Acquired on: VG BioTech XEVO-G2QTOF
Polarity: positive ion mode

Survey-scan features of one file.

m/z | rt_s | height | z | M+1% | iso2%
182.982 | 451 | 1.2e2 | - | - | -
169.084 | 451 | 1.2e2 | - | - | -
148.059 | 451 | 1.4e2 | - | - | -
295.226 | 452 | 1.5e2 | - | - | -
165.985 | 452 | 1.2e2 | - | - | -
90.503 | 452 | 2.2e2 | - | - | -
158.003 | 452 | 2.1e2 | - | - | -
195.990 | 452 | 1.9e2 | - | - | -
253.215 | 452 | 1.4e2 | - | - | -
149.132 | 452 | 1.2e2 | - | - | -
163.038 | 453 | 2.3e2 | - | - | -
580.318 | 454 | 2.2e2 | - | - | -
147.931 | 454 | 1.2e2 | - | - | -
130.966 | 454 | 2.2e2 | - | - | -
190.958 | 454 | 1.6e2 | - | - | -
251.204 | 454 | 1.8e2 | - | - | -
113.017 | 454 | 2.5e2 | - | - | -
91.504 | 454 | 1.4e2 | - | - | -
140.993 | 454 | 1.3e2 | - | - | -
184.975 | 454 | 1.1e2 | - | - | -
169.980 | 454 | 1.9e2 | - | - | -
153.127 | 455 | 2.3e2 | - | - | -
149.931 | 455 | 2.1e2 | - | - | -
223.991 | 455 | 1.8e2 | - | - | -
149.024 | 455 | 1.4e2 | - | - | -
135.117 | 455 | 1.2e2 | - | - | -
141.985 | 455 | 1.9e2 | - | - | -
112.519 | 455 | 1.7e2 | - | - | -
349.176 | 455 | 1.2e2 | - | - | -
190.960 | 456 | 1.5e2 | - | - | -
156.991 | 456 | 1.9e2 | - | - | -
128.104 | 456 | 1.2e2 | - | - | -
184.980 | 456 | 1.9e2 | - | - | -
158.003 | 456 | 1.8e2 | - | - | -
94.045 | 456 | 1.7e2 | - | - | -
131.533 | 456 | 1.5e2 | - | - | -
113.020 | 456 | 1.4e2 | - | - | -
90.510 | 457 | 1.4e2 | - | - | -
497.263 | 457 | 2.5e2 | - | - | -
110.018 | 457 | 2.2e2 | - | - | -
